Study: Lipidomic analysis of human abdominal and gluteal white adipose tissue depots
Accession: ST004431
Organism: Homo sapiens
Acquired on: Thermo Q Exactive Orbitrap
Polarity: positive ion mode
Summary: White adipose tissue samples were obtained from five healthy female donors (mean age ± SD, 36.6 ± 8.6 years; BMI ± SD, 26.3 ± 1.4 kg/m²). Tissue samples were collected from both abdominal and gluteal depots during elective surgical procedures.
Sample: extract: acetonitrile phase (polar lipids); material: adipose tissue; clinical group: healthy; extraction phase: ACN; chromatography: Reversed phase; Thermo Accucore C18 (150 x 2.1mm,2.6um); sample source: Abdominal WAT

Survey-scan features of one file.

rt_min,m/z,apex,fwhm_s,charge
28.22,642.534,6.8e4,32,-
28.22,623.305,6.5e4,66,-
28.22,552.508,6.1e4,56,-
28.22,537.396,6.0e4,40,-
28.22,369.264,5.7e4,69,-
28.22,408.917,5.7e4,16,-
28.26,351.253,5.4e4,66,-
28.26,342.264,5.2e4,24,-
28.26,298.202,4.9e4,13,-
28.31,376.270,1.4e5,515,-
28.31,837.738,7.7e4,470,-
28.31,264.853,6.4e4,122,-
28.35,559.517,5.5e4,21,-
28.35,311.295,5.2e4,29,-
28.44,864.766,2.9e5,1043,-
28.44,372.320,2.3e5,667,-
28.44,892.797,1.8e5,1005,-
28.44,252.051,1.1e5,582,-
28.44,904.763,7.9e4,369,-
28.44,305.173,6.2e4,61,-
28.44,918.812,6.0e4,13,-
28.48,647.385,1.3e5,507,-
28.48,696.579,7.0e4,202,-
28.48,333.335,6.7e4,69,-
28.48,767.785,6.3e4,56,-
28.53,497.832,8.9e4,497,-
28.53,299.222,8.5e4,1181,-
28.53,295.213,7.8e4,380,-
28.53,633.807,6.9e4,316,-
28.53,324.217,5.6e4,58,-
28.53,414.851,5.5e4,64,-
28.53,480.370,5.5e4,16,-
28.53,404.822,5.3e4,24,-
28.57,563.823,1.2e5,643,-
28.57,464.375,6.1e4,27,-
28.57,537.168,6.0e4,16,-
28.57,326.342,5.9e4,58,-
28.62,513.420,1.2e5,558,-
28.62,862.751,1.1e5,960,1
28.62,675.416,5.9e4,48,-
28.62,493.123,5.4e4,66,-
28.62,272.222,5.2e4,21,-
28.66,273.185,2.4e5,662,-
28.66,337.216,8.6e4,635,-
28.66,528.772,5.4e4,24,-
28.70,518.371,5.8e4,58,-
28.70,270.316,5.5e4,85,-
28.75,646.381,3.2e5,795,-
28.75,469.394,1.1e5,890,-
28.75,638.573,6.2e4,122,-
28.75,317.306,5.1e4,19,-
28.79,251.001,2.5e5,670,-
28.79,553.461,1.6e5,467,-
28.79,549.489,7.7e4,85,-
28.79,427.246,6.3e4,50,-
28.84,286.959,2.8e5,396,-
28.84,468.816,1.3e5,369,-
28.84,552.508,5.7e4,27,-
28.84,252.204,5.5e4,40,-
28.88,267.232,6.2e4,88,-
28.88,660.292,5.8e4,19,-
28.88,267.121,5.2e4,35,-
28.93,470.813,1.3e5,390,-
28.93,429.844,1.1e5,462,-
28.93,559.517,6.1e4,19,-
28.93,585.530,5.7e4,21,-
28.97,263.165,8.0e4,571,-
28.97,593.600,6.8e4,24,-
29.01,369.889,1.9e5,1173,-
29.01,631.810,1.2e5,393,-
29.01,306.243,6.8e4,53,-
29.01,879.822,6.1e4,101,-
29.06,619.353,9.0e4,536,-
29.06,329.160,7.3e4,74,-
29.06,356.289,6.4e4,369,-
29.10,585.478,5.2e4,24,-
29.15,257.100,9.5e4,909,-
29.15,701.256,6.5e4,85,-
29.19,905.762,6.6e4,159,-
29.19,642.533,6.0e4,21,-
29.24,455.314,1.5e5,561,-
29.28,373.296,6.0e4,48,-
29.32,536.804,1.4e5,390,-
29.32,894.812,6.6e4,45,-
29.32,855.743,6.2e4,45,-
29.32,837.737,6.1e4,16,-
29.37,341.269,5.4e4,24,-
29.37,476.331,5.2e4,21,-
29.41,437.876,3.1e5,1138,-
29.41,447.279,2.9e5,829,-
29.41,285.243,1.2e5,1135,-
29.41,288.254,9.9e4,1754,-
29.41,546.916,7.7e4,101,-
29.41,832.242,6.6e4,82,-
29.41,559.517,6.3e4,37,-
29.41,310.238,5.9e4,117,-
29.46,286.908,8.1e4,393,-
29.46,281.212,6.4e4,202,-
29.50,672.779,1.0e5,348,-
29.50,497.425,9.1e4,920,-
29.55,439.873,1.1e5,869,-
29.55,470.334,9.6e4,699,-
29.55,610.542,8.4e4,1121,-
29.55,565.820,7.9e4,356,-
29.59,312.253,7.2e4,43,-
29.59,300.217,6.4e4,56,-
29.63,604.791,1.2e5,377,-
29.63,308.280,1.1e5,744,-
29.63,371.885,7.0e4,85,-
29.63,610.917,5.9e4,24,-
29.63,326.233,5.9e4,43,-
29.63,724.610,5.5e4,21,-
29.68,396.368,2.2e5,787,-
29.68,674.412,1.7e5,720,-
29.68,353.231,7.5e4,287,-
29.68,904.762,6.8e4,43,-
29.68,601.472,6.8e4,45,-
29.68,336.239,6.1e4,48,-
29.72,385.235,1.4e5,536,-
29.72,614.903,6.0e4,32,-
29.72,549.489,5.6e4,56,-
29.77,699.798,9.1e4,528,-
29.77,514.876,6.2e4,35,-
29.81,684.614,6.5e4,19,-
29.86,259.191,1.4e5,542,-
29.86,820.740,5.8e4,27,-
29.86,408.918,5.7e4,19,-
29.90,537.396,6.0e4,35,-
29.90,389.269,5.3e4,19,-
29.94,890.782,1.4e5,1045,-
29.94,268.199,1.1e5,1229,-
29.94,711.824,6.9e4,19,-
29.94,332.840,5.7e4,50,-
29.94,303.290,5.1e4,37,-
29.99,552.508,6.7e4,61,-
29.99,655.572,6.7e4,173,-
30.03,269.175,7.5e4,619,-
30.03,904.763,7.3e4,50,-
30.03,351.253,6.4e4,50,-
30.03,391.342,5.7e4,27,-
30.08,638.573,6.7e4,45,-
30.08,283.153,6.2e4,90,-
30.08,675.416,6.1e4,50,-
30.08,726.625,5.9e4,24,-
30.12,370.296,9.6e4,1251,-
30.12,281.212,6.7e4,16,-
30.12,269.137,5.9e4,45,-
30.17,313.274,4.7e5,1506,-
30.17,412.854,3.4e5,528,-
30.17,674.776,1.1e5,332,-
30.17,255.196,7.8e4,502,-
30.17,701.256,6.1e4,48,-
30.21,251.163,9.3e4,553,-
30.21,341.094,6.8e4,300,-
30.21,402.358,5.9e4,37,-
30.25,289.274,1.3e5,686,-
30.25,606.788,1.2e5,353,-
30.25,615.487,8.7e4,1086,-
30.25,554.463,8.0e4,483,-
30.30,363.253,1.2e5,624,-
30.30,643.836,7.5e4,242,-
30.30,353.901,6.0e4,27,-
30.30,640.464,5.9e4,21,-
30.30,364.931,5.2e4,27,-
30.34,453.326,1.7e5,1140,-
30.34,425.366,1.1e5,837,-
30.34,270.215,8.5e4,1235,-
30.34,837.737,6.9e4,53,-
30.34,358.201,6.4e4,32,-
30.34,803.544,5.3e4,21,-
30.39,288.956,1.0e5,380,-
30.39,314.278,9.8e4,1189,-
30.39,352.247,7.0e4,229,-
30.39,367.247,6.2e4,19,-
30.39,300.217,6.2e4,35,-
30.39,684.614,5.6e4,48,-
30.43,586.542,2.4e5,1154,-
30.43,481.284,6.8e4,16,-
30.43,504.321,6.6e4,104,-
30.43,409.257,5.4e4,50,-
30.43,544.892,5.1e4,27,-
30.48,429.262,1.8e5,364,-
30.48,268.212,1.1e5,1283,-
30.48,558.511,7.5e4,712,-
30.48,385.179,6.6e4,101,-
30.48,1100.761,6.0e4,19,-
30.52,507.860,8.8e4,747,-
30.52,351.253,6.8e4,43,-
30.52,334.837,5.9e4,21,-
30.52,328.257,5.8e4,29,-
30.61,478.928,8.0e4,367,-
30.61,271.116,6.7e4,165,-
30.61,537.167,6.5e4,96,-
30.61,280.236,6.3e4,66,-
30.61,432.282,6.3e4,27,-
30.61,341.268,6.0e4,13,-
30.61,820.740,5.8e4,27,-
30.65,344.866,1.7e5,577,-
30.70,373.296,7.5e4,24,-
30.70,923.815,6.0e4,21,-
